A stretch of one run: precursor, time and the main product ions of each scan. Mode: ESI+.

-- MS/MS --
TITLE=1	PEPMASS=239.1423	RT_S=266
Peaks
85.9667 = 100;
163.0786 = 93;
133.0668 = 90;
147.0646 = 85;
177.0863 = 81;
223.1306 = 80;
211.0481 = 73;
151.0785 = 70;
153.9244 = 66;
234.8292 = 64

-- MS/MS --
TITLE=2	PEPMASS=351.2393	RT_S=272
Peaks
349.1943 = 100;
109.1080 = 66;
251.1129 = 63;
174.1003 = 61;
335.2130 = 61;
181.1231 = 58;
120.9960 = 57;
248.0913 = 57;
289.2171 = 54;
296.2346 = 51

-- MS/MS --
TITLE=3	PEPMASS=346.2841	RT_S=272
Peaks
271.2198 = 100;
261.0905 = 75;
311.1254 = 69;
205.0285 = 65;
217.1982 = 65;
281.2068 = 64;
95.0904 = 60;
173.1196 = 60;
342.0944 = 60;
241.0700 = 59

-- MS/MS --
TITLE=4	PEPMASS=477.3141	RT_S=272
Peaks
475.2583 = 100;
121.9765 = 95;
475.8013 = 94;
177.1134 = 82;
221.1360 = 81;
227.0868 = 73;
270.2734 = 73;
233.0666 = 70;
287.1697 = 68;
207.0770 = 66

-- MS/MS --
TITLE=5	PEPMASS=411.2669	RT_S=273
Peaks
234.0642 = 100;
366.2519 = 87;
302.1623 = 73;
409.1518 = 73;
409.2240 = 72;
401.1882 = 70;
107.0844 = 67;
262.1301 = 67;
307.1957 = 66;
308.2291 = 66

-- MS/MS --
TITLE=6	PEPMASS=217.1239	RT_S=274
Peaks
199.0854 = 100;
104.0602 = 96;
121.0858 = 96;
183.9949 = 96;
149.0088 = 93;
175.0601 = 89;
187.0117 = 89;
181.1231 = 85;
197.1135 = 83;
125.1286 = 80

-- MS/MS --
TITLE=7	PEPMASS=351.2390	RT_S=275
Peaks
349.1935 = 100;
136.9305 = 52;
349.2357 = 51;
335.1877 = 47;
317.2459 = 46;
187.1479 = 44;
331.2280 = 43;
193.1135 = 42;
107.0824 = 41;
166.8590 = 41

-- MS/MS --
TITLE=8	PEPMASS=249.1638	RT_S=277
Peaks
247.1269 = 100;
219.1386 = 58;
158.9575 = 50;
174.0533 = 50;
190.1247 = 44;
206.1448 = 34;
162.0941 = 34;
233.1126 = 34;
80.0727 = 32;
204.9579 = 32

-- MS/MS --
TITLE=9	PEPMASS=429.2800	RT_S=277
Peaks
377.2687 = 100;
389.2253 = 84;
105.0759 = 83;
265.1065 = 78;
282.1739 = 78;
309.1422 = 75;
139.0794 = 74;
144.9222 = 72;
160.9055 = 70;
395.2596 = 70

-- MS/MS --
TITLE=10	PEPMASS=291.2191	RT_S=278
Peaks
289.2088 = 100;
207.1432 = 72;
262.0951 = 66;
211.1495 = 54;
248.0134 = 52;
159.0554 = 51;
160.1391 = 51;
274.2156 = 51;
273.1673 = 49;
273.2207 = 49

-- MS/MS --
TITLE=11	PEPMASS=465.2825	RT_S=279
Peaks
463.2528 = 100;
300.1529 = 92;
359.9576 = 84;
223.1726 = 82;
233.1218 = 81;
361.1404 = 81;
117.0341 = 79;
265.1002 = 79;
151.0396 = 77;
197.2201 = 74

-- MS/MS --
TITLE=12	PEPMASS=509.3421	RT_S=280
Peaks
124.0759 = 100;
467.3563 = 100;
393.2169 = 95;
123.0826 = 93;
471.3488 = 92;
188.1432 = 88;
483.1830 = 86;
500.6750 = 85;
445.2434 = 80;
507.3012 = 80

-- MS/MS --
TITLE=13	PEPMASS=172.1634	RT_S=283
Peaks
116.0883 = 100;
139.0246 = 98;
128.9866 = 95;
129.0928 = 87;
128.1044 = 76;
125.1328 = 75;
123.8516 = 38;
81.9225 = 31;
142.1227 = 22

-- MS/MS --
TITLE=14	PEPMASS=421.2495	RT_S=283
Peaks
419.2370 = 100;
365.2120 = 57;
355.7133 = 56;
156.0770 = 55;
419.2834 = 53;
404.2585 = 49;
330.1376 = 47;
400.2431 = 47;
310.1180 = 46;
349.2011 = 46

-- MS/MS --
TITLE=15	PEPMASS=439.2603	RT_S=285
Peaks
420.2929 = 100;
235.1647 = 85;
166.1296 = 84;
437.2667 = 84;
387.2640 = 80;
418.8458 = 80;
368.1091 = 79;
234.1800 = 77;
436.2765 = 77;
277.2144 = 74

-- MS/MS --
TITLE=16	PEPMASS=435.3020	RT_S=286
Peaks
433.2591 = 100;
378.2434 = 72;
155.1467 = 68;
360.2028 = 68;
343.9452 = 63;
236.2068 = 62;
340.3450 = 60;
236.0570 = 59;
365.6547 = 59;
329.1525 = 58

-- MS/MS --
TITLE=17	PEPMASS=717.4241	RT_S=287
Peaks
209.1473 = 100;
331.1413 = 98;
355.1443 = 97;
699.4162 = 95;
151.0738 = 90;
292.1151 = 88;
326.1553 = 86;
365.2248 = 86;
108.0629 = 83;
607.1852 = 83

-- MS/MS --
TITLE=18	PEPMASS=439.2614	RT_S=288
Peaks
437.2451 = 100;
123.0449 = 58;
125.0575 = 54;
191.0008 = 54;
217.1074 = 53;
344.2291 = 53;
239.0897 = 51;
234.1405 = 49;
437.2094 = 48;
436.2792 = 47

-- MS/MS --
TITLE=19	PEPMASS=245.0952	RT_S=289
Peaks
226.0741 = 100;
183.8059 = 93;
217.1101 = 87;
209.1152 = 71;
88.9292 = 68;
118.9860 = 66;
203.0501 = 64

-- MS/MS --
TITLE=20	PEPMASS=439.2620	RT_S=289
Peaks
363.1921 = 100;
421.3255 = 89;
149.0622 = 87;
291.1968 = 87;
358.1089 = 85;
185.0870 = 83;
234.1859 = 83;
337.0699 = 83;
378.2155 = 83;
169.0614 = 78

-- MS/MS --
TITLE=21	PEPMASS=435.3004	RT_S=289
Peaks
433.2518 = 100;
417.2534 = 72;
193.0856 = 55;
420.1906 = 54;
119.0859 = 51;
424.2513 = 51;
293.1767 = 47;
167.0799 = 46;
334.1424 = 46;
145.1064 = 44

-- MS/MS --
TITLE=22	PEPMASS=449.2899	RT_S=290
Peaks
447.2733 = 100;
447.2276 = 96;
413.3570 = 62;
100.9713 = 56;
414.0410 = 53;
113.0615 = 52;
177.0563 = 49;
299.1978 = 49;
429.1804 = 49;
184.2324 = 48

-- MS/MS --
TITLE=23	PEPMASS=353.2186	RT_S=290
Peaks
351.2113 = 100;
130.0536 = 60;
134.0325 = 60;
220.1468 = 60;
351.1826 = 53;
141.9901 = 49;
315.1964 = 49;
239.0225 = 44;
336.2191 = 44;
97.9644 = 43

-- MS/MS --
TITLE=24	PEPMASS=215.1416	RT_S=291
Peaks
105.0545 = 100;
209.1038 = 89;
188.0964 = 78;
160.0581 = 69;
198.9731 = 61;
195.0930 = 57;
213.1419 = 55;
98.0256 = 53;
145.0178 = 51;
173.1379 = 50

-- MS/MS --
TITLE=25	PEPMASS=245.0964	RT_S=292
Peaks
205.0287 = 100;
115.0552 = 95;
147.1199 = 90;
194.0797 = 88;
157.0111 = 81;
211.1289 = 76;
151.1102 = 71;
243.0454 = 68;
189.1213 = 66;
165.0923 = 63

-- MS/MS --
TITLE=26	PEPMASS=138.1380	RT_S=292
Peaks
136.1160 = 100;
118.0674 = 48;
136.0771 = 46;
121.0388 = 39;
120.0478 = 35;
97.0389 = 29;
108.0793 = 23;
119.0859 = 21;
107.0700 = 12;
122.0776 = 11

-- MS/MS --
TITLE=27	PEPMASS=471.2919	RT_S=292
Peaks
453.2474 = 100;
469.2381 = 57;
469.3826 = 46;
227.1290 = 42;
245.1381 = 41;
469.3321 = 36;
345.2080 = 30;
131.0860 = 27;
184.0732 = 26;
410.3281 = 24

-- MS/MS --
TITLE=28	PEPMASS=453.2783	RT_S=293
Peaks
451.2814 = 100;
351.2133 = 88;
451.2250 = 74;
165.0874 = 69;
395.1881 = 62;
123.0471 = 58;
281.1316 = 55;
245.8866 = 54;
450.2326 = 54;
435.2797 = 53

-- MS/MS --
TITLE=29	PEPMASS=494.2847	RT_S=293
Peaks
167.1150 = 100;
150.1334 = 97;
331.0904 = 89;
365.1447 = 84;
323.1108 = 82;
223.0950 = 81;
350.1438 = 81;
165.0541 = 76;
217.1251 = 71;
401.2285 = 71

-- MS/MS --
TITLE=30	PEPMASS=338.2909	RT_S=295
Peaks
272.1517 = 100;
318.2108 = 91;
336.2234 = 89;
195.1016 = 85;
281.1083 = 83;
301.1775 = 83;
323.1252 = 83;
223.0505 = 80;
123.0450 = 70;
295.2151 = 70

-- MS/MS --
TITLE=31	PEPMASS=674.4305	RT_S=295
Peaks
672.3987 = 100;
91.0474 = 98;
503.0509 = 86;
261.1261 = 73;
357.1084 = 73;
249.1585 = 72;
137.0983 = 70;
141.0943 = 70;
273.1836 = 70;
517.2684 = 70

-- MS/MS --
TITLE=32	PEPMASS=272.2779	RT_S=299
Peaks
254.2462 = 100;
143.8531 = 29;
212.9779 = 29;
167.0800 = 28;
144.8190 = 24;
256.2506 = 23;
255.2580 = 23;
135.1131 = 20;
224.2378 = 19;
236.2402 = 19

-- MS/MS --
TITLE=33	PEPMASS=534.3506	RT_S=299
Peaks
531.2924 = 100;
532.4042 = 91;
349.1908 = 80;
515.2983 = 77;
331.6771 = 74;
531.9497 = 70;
461.1336 = 69;
277.1812 = 68;
104.1029 = 63;
463.1958 = 63

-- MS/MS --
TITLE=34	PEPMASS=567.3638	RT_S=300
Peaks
565.3604 = 100;
565.2845 = 43;
551.3156 = 33;
564.3580 = 30;
145.0107 = 27;
305.0752 = 26;
360.8939 = 26;
417.2223 = 25;
232.1349 = 25;
565.2321 = 24

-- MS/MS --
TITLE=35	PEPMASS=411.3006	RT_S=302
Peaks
409.2154 = 100;
409.2505 = 38;
366.1225 = 36;
133.1012 = 32;
403.1320 = 31;
294.0090 = 29;
369.1714 = 29;
307.1749 = 28;
393.2517 = 28;
398.8281 = 28

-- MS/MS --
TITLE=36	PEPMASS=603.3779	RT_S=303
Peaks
315.2216 = 100;
601.2024 = 95;
468.6604 = 94;
474.2000 = 86;
397.2243 = 80;
585.3430 = 80;
557.4010 = 78;
589.3597 = 78;
228.0627 = 75;
267.1527 = 74

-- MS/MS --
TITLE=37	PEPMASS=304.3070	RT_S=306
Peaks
243.1198 = 100;
233.1091 = 95;
203.0445 = 87;
229.8572 = 86;
227.2517 = 84;
142.0257 = 82;
268.2655 = 77;
179.1812 = 71;
189.0447 = 71;
276.7373 = 70

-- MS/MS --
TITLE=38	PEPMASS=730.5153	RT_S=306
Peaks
726.6757 = 100;
343.2031 = 98;
610.3317 = 94;
530.2479 = 86;
366.1680 = 83;
380.2076 = 83;
381.1007 = 83;
451.2888 = 83;
677.3910 = 83;
727.3411 = 83

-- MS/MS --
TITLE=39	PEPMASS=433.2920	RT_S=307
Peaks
431.2424 = 100;
297.1429 = 88;
416.2430 = 88;
297.1669 = 86;
275.0910 = 85;
317.1285 = 83;
357.2546 = 83;
290.1654 = 81;
211.0565 = 80;
277.1546 = 80

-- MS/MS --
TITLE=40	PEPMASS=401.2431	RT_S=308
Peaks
363.2561 = 100;
145.0703 = 87;
399.1293 = 87;
391.2092 = 85;
127.1108 = 83;
382.2003 = 83;
319.1762 = 82;
249.1766 = 70;
155.0743 = 68;
383.1425 = 68

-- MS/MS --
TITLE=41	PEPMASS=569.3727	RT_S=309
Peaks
567.3148 = 100;
567.3539 = 86;
539.7109 = 66;
409.2071 = 56;
369.9893 = 51;
125.0988 = 50;
232.1253 = 47;
249.0409 = 46;
566.3339 = 46;
195.1037 = 45

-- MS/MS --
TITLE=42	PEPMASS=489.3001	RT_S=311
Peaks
487.3295 = 100;
439.1033 = 75;
479.7758 = 73;
161.0693 = 71;
445.2173 = 71;
416.2999 = 66;
255.1434 = 63;
449.0045 = 62;
486.7977 = 62;
367.6700 = 59

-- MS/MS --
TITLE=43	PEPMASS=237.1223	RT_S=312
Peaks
205.0316 = 100;
225.0938 = 100;
200.0497 = 84;
221.1521 = 75;
125.0396 = 73;
180.1068 = 73;
174.9574 = 71;
177.1597 = 65;
235.0914 = 65;
191.0200 = 59

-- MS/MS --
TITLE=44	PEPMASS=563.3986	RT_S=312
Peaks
561.3311 = 100;
543.3104 = 34;
191.0723 = 28;
403.2477 = 26;
99.9063 = 26;
313.3479 = 25;
397.2397 = 24;
421.2277 = 24;
250.1204 = 23;
560.4257 = 22

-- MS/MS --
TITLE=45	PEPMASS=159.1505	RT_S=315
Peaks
103.0758 = 100;
139.1115 = 55;
146.0836 = 47

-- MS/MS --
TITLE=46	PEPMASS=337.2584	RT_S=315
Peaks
335.2189 = 100;
300.1794 = 57;
240.0972 = 56;
326.6720 = 55;
278.1689 = 48;
304.0674 = 47;
319.2260 = 47;
217.8700 = 43;
321.1704 = 43;
209.1150 = 41

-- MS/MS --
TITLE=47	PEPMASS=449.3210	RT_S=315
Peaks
447.2610 = 100;
447.2512 = 69;
429.1593 = 54;
335.1869 = 52;
406.0654 = 50;
185.0245 = 47;
313.2275 = 44;
433.2916 = 44;
263.1230 = 43;
385.2763 = 43

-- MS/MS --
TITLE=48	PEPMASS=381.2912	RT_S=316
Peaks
133.9058 = 100;
379.1667 = 97;
113.9796 = 83;
202.0813 = 80;
363.1805 = 74;
355.1921 = 69;
259.1899 = 68;
93.0674 = 66;
119.0467 = 66;
179.0295 = 66

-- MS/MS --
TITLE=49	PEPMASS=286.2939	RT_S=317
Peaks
268.2625 = 100;
269.2771 = 28;
218.9791 = 21;
227.0477 = 21;
175.1575 = 20;
211.0161 = 20;
278.1395 = 20;
143.0688 = 19;
248.0035 = 19;
233.2307 = 18

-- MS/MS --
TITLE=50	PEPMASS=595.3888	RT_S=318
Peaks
593.3340 = 100;
593.3482 = 53;
133.0896 = 50;
359.2585 = 46;
191.1107 = 43;
409.2121 = 43;
305.1446 = 41;
360.2211 = 40;
424.6984 = 40;
285.1161 = 38

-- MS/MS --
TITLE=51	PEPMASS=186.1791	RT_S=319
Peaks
149.0841 = 100;
115.0979 = 89;
113.9648 = 87;
163.9615 = 87;
128.9530 = 80;
167.0080 = 78;
97.1193 = 76;
142.1230 = 75;
147.9491 = 69;
98.0669 = 65

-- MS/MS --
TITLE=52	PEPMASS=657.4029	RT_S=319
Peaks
227.1255 = 100;
641.3416 = 80;
415.2191 = 66;
655.3616 = 57;
623.3544 = 51;
454.2361 = 50;
641.3089 = 46;
245.0787 = 45;
647.2820 = 45;
317.1640 = 44

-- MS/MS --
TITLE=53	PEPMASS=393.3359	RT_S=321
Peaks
349.6558 = 100;
259.1261 = 95;
237.0637 = 87;
177.0829 = 85;
349.1573 = 81;
117.0705 = 76;
227.0478 = 73;
335.3113 = 73;
246.7953 = 71;
377.2372 = 71

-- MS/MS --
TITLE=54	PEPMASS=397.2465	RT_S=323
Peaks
395.3108 = 100;
395.2316 = 71;
349.6635 = 66;
209.0551 = 62;
171.1120 = 55;
388.1303 = 54;
141.9737 = 53;
280.0848 = 51;
300.2767 = 49;
382.2287 = 48

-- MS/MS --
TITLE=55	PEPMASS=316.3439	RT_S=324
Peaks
184.0733 = 100;
198.1431 = 100;
200.0583 = 95;
181.0831 = 86;
314.3085 = 86;
282.2831 = 82;
279.2274 = 75;
195.1348 = 74;
151.1494 = 70;
109.0997 = 68

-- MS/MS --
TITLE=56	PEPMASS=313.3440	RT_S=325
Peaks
268.2611 = 100;
249.9003 = 36;
311.1652 = 34;
182.1290 = 33;
113.0955 = 33;
212.2032 = 33;
232.1228 = 33;
279.2294 = 33;
145.0634 = 32;
258.1245 = 32

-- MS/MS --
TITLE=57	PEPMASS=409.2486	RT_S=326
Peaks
407.2397 = 100;
353.0314 = 77;
370.1620 = 63;
222.0110 = 61;
382.7145 = 57;
195.1178 = 56;
281.0710 = 56;
377.3374 = 56;
403.1954 = 56;
407.1974 = 56

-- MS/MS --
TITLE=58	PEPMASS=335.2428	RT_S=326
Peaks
333.2018 = 100;
144.0463 = 82;
297.1839 = 80;
290.1619 = 72;
295.1290 = 69;
171.0258 = 68;
235.0607 = 65;
287.0751 = 65;
201.1150 = 63;
293.1323 = 63

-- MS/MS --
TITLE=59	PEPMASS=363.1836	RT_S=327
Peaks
100.0395 = 100;
271.1637 = 93;
311.2407 = 92;
149.0231 = 83;
204.0778 = 78;
111.9490 = 70;
286.0776 = 70;
298.2550 = 67;
147.1197 = 65;
157.1830 = 65

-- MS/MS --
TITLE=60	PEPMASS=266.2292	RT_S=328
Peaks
227.0804 = 100;
205.1909 = 89;
242.2669 = 81;
174.9940 = 78;
131.9600 = 75;
249.2584 = 75;
236.0899 = 71;
251.1913 = 71;
105.0735 = 70;
249.1359 = 68

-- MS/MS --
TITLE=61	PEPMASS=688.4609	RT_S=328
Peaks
446.2712 = 100;
475.2307 = 97;
303.1901 = 95;
135.0782 = 92;
289.1422 = 90;
350.9925 = 90;
685.9166 = 90;
186.9379 = 87;
660.6710 = 87;
207.1397 = 83

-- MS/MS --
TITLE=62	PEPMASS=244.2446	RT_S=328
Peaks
227.2028 = 100;
108.0854 = 50;
192.1354 = 48;
228.2096 = 45;
211.1779 = 40;
225.1772 = 39;
116.9778 = 38;
127.1109 = 37;
174.9020 = 37;
184.1810 = 36

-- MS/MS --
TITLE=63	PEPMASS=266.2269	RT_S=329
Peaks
144.9961 = 100;
154.1638 = 79;
165.1254 = 79;
191.0968 = 79;
264.1540 = 77;
205.0827 = 70;
192.9721 = 64;
251.1820 = 60;
215.9474 = 45

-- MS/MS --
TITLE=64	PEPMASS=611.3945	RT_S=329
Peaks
609.3419 = 100;
435.4657 = 69;
498.7072 = 68;
174.0214 = 65;
265.1642 = 65;
611.4036 = 65;
425.1247 = 61;
438.2027 = 61;
493.2380 = 61;
608.6902 = 61

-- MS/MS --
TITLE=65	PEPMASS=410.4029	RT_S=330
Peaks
367.3585 = 100;
388.2005 = 83;
338.3502 = 69;
278.2524 = 67;
365.7569 = 67;
362.7639 = 66;
109.0290 = 65;
268.2585 = 65;
179.0214 = 61;
162.1116 = 60

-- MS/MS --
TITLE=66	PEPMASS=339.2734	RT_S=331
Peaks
337.2367 = 100;
317.1771 = 87;
337.2032 = 75;
225.1537 = 72;
113.0680 = 59;
329.1810 = 56;
336.9753 = 56;
169.0849 = 55;
299.1671 = 55;
99.0806 = 51

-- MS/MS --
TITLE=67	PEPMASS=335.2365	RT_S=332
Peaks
139.0438 = 100;
333.1442 = 92;
196.9851 = 90;
298.0598 = 86;
182.9572 = 85;
333.2063 = 85;
225.2134 = 83;
279.2826 = 80;
274.0887 = 78;
176.1943 = 76

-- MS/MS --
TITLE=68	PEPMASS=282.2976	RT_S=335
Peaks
239.1366 = 100;
211.2041 = 98;
267.0832 = 86;
225.0999 = 80;
130.0764 = 70;
152.0757 = 68;
167.1032 = 68;
240.0823 = 62;
264.2611 = 62;
220.0614 = 54

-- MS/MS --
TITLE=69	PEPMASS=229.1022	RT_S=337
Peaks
186.9588 = 100;
227.1261 = 97;
177.0911 = 90;
151.0396 = 83;
172.0376 = 82;
171.1147 = 78;
212.1310 = 75;
213.2222 = 75;
109.8828 = 73;
128.9487 = 73

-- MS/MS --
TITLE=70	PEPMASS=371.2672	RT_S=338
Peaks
255.2313 = 100;
268.2622 = 37;
369.2622 = 31;
173.1173 = 26;
185.9602 = 24;
369.1667 = 23;
334.1249 = 22;
200.1007 = 22;
261.1069 = 22;
257.9714 = 20

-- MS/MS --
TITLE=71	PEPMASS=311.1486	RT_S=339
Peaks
293.2124 = 100;
142.9438 = 60;
105.0718 = 58;
107.0846 = 53;
123.1223 = 49;
91.0563 = 48;
309.2157 = 47;
275.1939 = 44;
137.0984 = 43;
265.2070 = 43

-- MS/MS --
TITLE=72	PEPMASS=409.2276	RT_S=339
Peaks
407.2372 = 100;
407.1904 = 69;
135.1225 = 68;
131.0817 = 64;
350.2892 = 64;
377.2339 = 63;
394.2750 = 59;
224.7838 = 58;
243.1730 = 58;
123.0781 = 57

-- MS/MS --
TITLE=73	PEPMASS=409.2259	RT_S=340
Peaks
243.1480 = 100;
389.2009 = 71;
138.0226 = 68;
217.9469 = 66;
321.1855 = 66;
349.2096 = 66;
351.1238 = 63;
366.1493 = 60;
170.9506 = 59;
258.0990 = 59

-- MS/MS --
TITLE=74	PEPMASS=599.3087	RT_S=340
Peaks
98.9519 = 100;
211.1422 = 98;
311.1278 = 93;
565.3412 = 90;
494.3843 = 88;
480.7008 = 87;
320.2589 = 84;
596.5851 = 81;
597.3817 = 78;
163.1116 = 76

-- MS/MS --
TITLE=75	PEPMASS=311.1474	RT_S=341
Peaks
106.0408 = 100;
294.2205 = 90;
289.1528 = 73;
163.1496 = 72;
292.2235 = 72;
219.1324 = 63;
105.0737 = 60;
135.0437 = 60;
142.9402 = 60;
291.1834 = 60

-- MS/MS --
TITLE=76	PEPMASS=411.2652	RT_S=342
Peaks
409.2059 = 100;
297.1636 = 81;
357.1870 = 79;
373.2780 = 78;
201.1462 = 75;
358.2259 = 67;
281.1114 = 65;
379.6996 = 62;
319.6962 = 61;
372.0563 = 61

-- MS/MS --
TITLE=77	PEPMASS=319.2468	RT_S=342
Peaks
317.2119 = 100;
317.3231 = 95;
293.1360 = 78;
276.1451 = 68;
279.0863 = 65;
316.3176 = 63;
209.1125 = 61;
273.1471 = 61;
173.0987 = 57;
259.2800 = 57

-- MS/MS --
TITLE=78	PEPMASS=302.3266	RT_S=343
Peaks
284.2950 = 100;
266.2859 = 91;
285.2971 = 59;
240.2662 = 54;
279.0800 = 41;
283.2881 = 36;
291.0446 = 34;
300.2896 = 34;
300.3223 = 31;
236.2251 = 30

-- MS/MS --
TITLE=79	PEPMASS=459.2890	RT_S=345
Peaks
433.2063 = 100;
448.7565 = 92;
338.2152 = 89;
382.2677 = 89;
200.1755 = 87;
207.1403 = 86;
359.2290 = 83;
273.0948 = 79;
199.1655 = 73;
457.7471 = 71

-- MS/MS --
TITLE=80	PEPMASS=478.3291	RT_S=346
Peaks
335.1764 = 100;
475.9214 = 98;
457.7422 = 89;
460.3133 = 89;
239.0995 = 84;
319.1910 = 82;
218.7937 = 81;
439.1701 = 81;
427.0065 = 79;
173.1327 = 74

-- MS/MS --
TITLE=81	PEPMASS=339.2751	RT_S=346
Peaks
337.1073 = 100;
337.2336 = 58;
279.1938 = 44;
296.9200 = 42;
282.2803 = 39;
249.0860 = 36;
293.0439 = 29;
323.1749 = 29;
97.0703 = 28;
244.9977 = 28

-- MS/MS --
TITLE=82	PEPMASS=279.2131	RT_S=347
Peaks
153.0913 = 100;
198.9620 = 94;
277.2531 = 87;
195.0153 = 83;
235.1709 = 79;
277.1780 = 79;
241.2185 = 75;
277.1272 = 67;
147.1201 = 63;
145.1066 = 54

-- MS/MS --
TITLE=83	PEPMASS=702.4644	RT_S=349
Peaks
615.9456 = 100;
699.4458 = 100;
338.1164 = 86;
321.2535 = 84;
612.6014 = 82;
463.1621 = 81;
135.0393 = 78;
699.9451 = 75;
460.2969 = 74;
659.4000 = 74

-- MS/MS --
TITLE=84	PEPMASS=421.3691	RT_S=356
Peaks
352.2091 = 100;
326.6937 = 98;
123.1131 = 93;
282.1396 = 91;
364.7333 = 89;
325.2708 = 87;
310.1218 = 85;
393.2392 = 83;
342.9116 = 82;
401.7460 = 82

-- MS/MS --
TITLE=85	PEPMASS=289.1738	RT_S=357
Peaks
251.0999 = 100;
231.1320 = 68;
259.1002 = 68;
193.1238 = 67;
273.2191 = 67;
244.1105 = 65;
253.1064 = 63;
163.1062 = 62;
227.2005 = 59;
233.0874 = 57

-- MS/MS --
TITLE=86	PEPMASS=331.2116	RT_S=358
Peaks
289.1502 = 100;
293.2109 = 79;
252.0882 = 53;
151.1175 = 51;
321.1888 = 44;
153.0736 = 41;
282.2770 = 36;
289.1189 = 36;
307.1608 = 35;
242.0814 = 34

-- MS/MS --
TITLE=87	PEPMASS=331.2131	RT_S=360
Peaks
313.1543 = 100;
274.9460 = 95;
289.1519 = 91;
296.1422 = 85;
169.0434 = 80;
313.1930 = 80;
329.2063 = 78;
143.0689 = 75;
159.0376 = 73;
290.1589 = 69

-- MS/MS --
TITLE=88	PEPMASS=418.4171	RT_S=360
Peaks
410.2114 = 100;
314.1940 = 86;
313.3480 = 77;
337.1616 = 73;
351.1871 = 73;
119.0838 = 70;
334.1682 = 70;
133.0851 = 68;
356.3601 = 64;
197.8995 = 61

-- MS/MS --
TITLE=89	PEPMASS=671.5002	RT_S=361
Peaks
469.3282 = 100;
434.0722 = 99;
465.3014 = 99;
554.3134 = 96;
610.3323 = 88;
177.1121 = 87;
97.1037 = 84;
669.4318 = 84;
592.4944 = 81;
325.9286 = 79

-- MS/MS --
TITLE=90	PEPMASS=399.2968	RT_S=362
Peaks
357.1447 = 100;
296.2907 = 72;
358.1589 = 38;
319.1412 = 32;
397.3071 = 30;
347.7530 = 29;
397.1589 = 27;
163.0454 = 26;
243.1819 = 26;
335.1364 = 25

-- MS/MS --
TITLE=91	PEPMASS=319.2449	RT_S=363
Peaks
317.0825 = 100;
297.0984 = 96;
290.8100 = 92;
171.9459 = 88;
119.0512 = 86;
263.2397 = 80;
206.1445 = 76;
239.2257 = 75;
301.2048 = 75;
189.1104 = 67

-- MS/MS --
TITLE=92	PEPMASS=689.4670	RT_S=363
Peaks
687.4362 = 100;
357.1508 = 63;
355.1528 = 60;
321.1817 = 52;
629.7020 = 51;
603.3115 = 45;
687.3004 = 43;
542.2902 = 42;
109.0996 = 39;
417.1165 = 38

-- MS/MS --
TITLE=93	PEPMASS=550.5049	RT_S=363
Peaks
547.3482 = 100;
399.2214 = 62;
319.2159 = 51;
102.0662 = 50;
223.1305 = 49;
357.1460 = 49;
367.1627 = 49;
461.1762 = 49;
465.1895 = 49;
329.2603 = 48

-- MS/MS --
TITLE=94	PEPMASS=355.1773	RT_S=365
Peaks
313.1813 = 100;
197.1990 = 81;
353.3497 = 78;
244.8545 = 71;
337.2785 = 65;
165.0898 = 62;
171.0104 = 61;
254.2162 = 61;
353.3018 = 61;
242.2797 = 60

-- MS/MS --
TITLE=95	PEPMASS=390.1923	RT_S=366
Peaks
388.3434 = 100;
349.1342 = 66;
225.1536 = 38;
283.2677 = 37;
326.1513 = 37;
367.1548 = 34;
259.1646 = 33;
276.1451 = 33;
388.2437 = 33;
332.9541 = 30

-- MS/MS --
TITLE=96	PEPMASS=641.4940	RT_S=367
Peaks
623.4228 = 100;
261.1485 = 69;
624.4323 = 47;
641.4977 = 44;
187.1180 = 40;
171.1146 = 38;
297.1054 = 38;
451.3358 = 37;
587.3417 = 37;
399.2536 = 35

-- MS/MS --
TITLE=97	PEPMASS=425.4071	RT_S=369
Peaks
322.3087 = 100;
365.1363 = 57;
418.2151 = 29;
382.2559 = 25;
322.3838 = 24;
401.1557 = 23;
343.0893 = 23;
323.3116 = 21;
320.8718 = 21;
306.9973 = 20

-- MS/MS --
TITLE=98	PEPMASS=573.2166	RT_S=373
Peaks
243.1480 = 100;
517.3043 = 97;
393.2162 = 84;
295.1944 = 83;
209.1298 = 81;
423.1621 = 76;
149.0197 = 74;
256.9142 = 74;
318.2036 = 72;
415.2613 = 71

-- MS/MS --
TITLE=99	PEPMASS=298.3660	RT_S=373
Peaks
180.1229 = 100;
186.2180 = 100;
184.2056 = 94;
209.1933 = 94;
278.2393 = 92;
275.1639 = 90;
239.2321 = 85;
259.1199 = 77;
187.2323 = 73;
109.0893 = 69

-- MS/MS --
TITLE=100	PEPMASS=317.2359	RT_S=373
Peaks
315.2231 = 100;
315.3451 = 48;
306.1608 = 45;
155.1019 = 37;
281.2450 = 34;
149.0599 = 32;
248.0946 = 30;
106.0880 = 29;
277.1382 = 28;
210.0547 = 27

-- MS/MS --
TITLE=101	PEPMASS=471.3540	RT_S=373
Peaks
327.8392 = 100;
221.1167 = 98;
299.0983 = 98;
261.1678 = 96;
171.1198 = 94;
455.3431 = 90;
456.3682 = 90;
277.1382 = 88;
387.0880 = 85;
239.0259 = 83

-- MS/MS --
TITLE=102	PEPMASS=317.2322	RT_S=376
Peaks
315.2183 = 100;
315.1541 = 96;
275.1406 = 89;
279.0995 = 82;
191.1520 = 80;
302.0550 = 65;
315.0976 = 64;
138.0318 = 58;
133.1126 = 49;
314.7515 = 29

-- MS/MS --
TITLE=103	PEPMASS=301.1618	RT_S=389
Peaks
238.0945 = 100;
199.1445 = 92;
245.0802 = 87;
227.0599 = 73;
253.1892 = 73;
203.0986 = 68;
122.0117 = 62;
241.2003 = 62;
165.0774 = 60;
137.0074 = 59

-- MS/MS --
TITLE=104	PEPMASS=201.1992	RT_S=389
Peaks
161.0947 = 100;
173.0098 = 100;
134.1065 = 95;
128.9486 = 84;
153.1304 = 82;
158.9590 = 77;
103.0720 = 72;
130.0038 = 70;
101.0654 = 68;
156.1347 = 67

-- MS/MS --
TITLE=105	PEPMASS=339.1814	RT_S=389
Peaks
301.1414 = 100;
337.1069 = 63;
251.9084 = 62;
316.6718 = 56;
295.1944 = 52;
221.1197 = 51;
259.0943 = 51;
263.8473 = 51;
337.2092 = 51;
109.0997 = 49

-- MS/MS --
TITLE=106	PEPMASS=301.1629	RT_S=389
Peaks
227.0926 = 100;
248.1225 = 88;
271.0918 = 80;
111.9112 = 79;
241.2398 = 79;
197.1916 = 71;
205.1996 = 70;
241.2058 = 70;
183.1750 = 67;
143.1068 = 62

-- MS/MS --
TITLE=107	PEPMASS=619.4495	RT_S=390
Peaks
363.1162 = 100;
616.8484 = 97;
616.7100 = 96;
334.2660 = 90;
124.0800 = 81;
302.9409 = 76;
552.3184 = 76;
236.1666 = 75;
508.9637 = 75;
481.3810 = 74

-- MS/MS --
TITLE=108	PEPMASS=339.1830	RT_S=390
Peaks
301.1420 = 100;
307.3560 = 59;
216.1171 = 55;
337.0955 = 49;
276.2540 = 48;
223.1690 = 47;
302.9236 = 46;
277.2174 = 45;
337.1357 = 45;
204.2400 = 44

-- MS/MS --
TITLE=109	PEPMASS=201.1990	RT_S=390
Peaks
182.9515 = 100;
146.9582 = 98;
147.0064 = 83;
171.0857 = 83;
113.9626 = 69

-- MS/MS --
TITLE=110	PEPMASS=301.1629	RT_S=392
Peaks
250.1639 = 100;
243.1969 = 79;
99.0011 = 74;
143.0185 = 74;
139.1115 = 71;
268.1634 = 68;
155.1015 = 65;
162.1264 = 65;
281.8486 = 64;
168.1437 = 56

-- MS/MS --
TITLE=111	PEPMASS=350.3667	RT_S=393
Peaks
237.1122 = 100;
347.2069 = 77;
348.8330 = 70;
195.0898 = 63;
309.3234 = 63;
344.2133 = 63;
254.9141 = 59;
241.0756 = 58;
149.0935 = 56;
322.7200 = 56

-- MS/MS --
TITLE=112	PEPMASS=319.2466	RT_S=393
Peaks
317.2009 = 100;
284.2224 = 87;
207.1997 = 75;
132.0193 = 72;
317.1456 = 70;
259.0198 = 67;
271.1077 = 65;
214.9189 = 53;
215.0911 = 53;
199.1720 = 52

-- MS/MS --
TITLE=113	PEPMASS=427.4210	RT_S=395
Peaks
324.3224 = 100;
325.3296 = 37;
391.6627 = 12;
155.0969 = 11;
99.0806 = 11;
322.7243 = 10;
283.2710 = 10;
324.3710 = 10;
416.2593 = 10;
96.1022 = 9

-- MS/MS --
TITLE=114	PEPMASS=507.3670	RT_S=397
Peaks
155.0647 = 100;
504.3166 = 88;
505.3102 = 84;
99.0430 = 72;
380.1420 = 68;
241.1134 = 67;
246.7516 = 67;
467.7994 = 67;
473.1861 = 67;
505.7547 = 67

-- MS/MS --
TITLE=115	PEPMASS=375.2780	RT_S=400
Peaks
199.1303 = 100;
316.1335 = 93;
336.2246 = 88;
91.8943 = 71;
373.0972 = 68;
341.2335 = 62;
216.9841 = 59;
373.2164 = 56;
333.7061 = 54;
373.1818 = 53

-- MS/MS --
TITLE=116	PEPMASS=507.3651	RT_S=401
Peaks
460.2451 = 100;
504.3501 = 97;
195.0152 = 95;
183.0863 = 93;
223.0711 = 93;
127.0323 = 88;
431.2115 = 86;
310.2800 = 85;
260.1202 = 83;
199.0574 = 81

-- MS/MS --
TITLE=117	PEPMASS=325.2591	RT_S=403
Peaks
285.2835 = 100;
301.0943 = 72;
281.1581 = 64;
283.2509 = 56;
323.2185 = 51;
220.1706 = 45;
211.0740 = 43;
309.2397 = 41;
246.1049 = 37;
267.2653 = 37

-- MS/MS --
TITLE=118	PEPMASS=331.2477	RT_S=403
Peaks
326.3813 = 100;
238.1312 = 93;
162.8498 = 87;
288.1418 = 85;
220.8769 = 84;
211.8351 = 80;
240.1470 = 76;
189.0830 = 75;
254.1432 = 73;
269.1981 = 71

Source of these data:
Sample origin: Homo sapiens
Mass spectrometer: maXis
Preparation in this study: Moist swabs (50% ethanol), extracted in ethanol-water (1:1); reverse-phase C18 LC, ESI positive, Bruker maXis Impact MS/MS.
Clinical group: healthy
Method: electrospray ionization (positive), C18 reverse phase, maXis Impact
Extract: ethanol-water (1:1)
Material: skin swab
Project: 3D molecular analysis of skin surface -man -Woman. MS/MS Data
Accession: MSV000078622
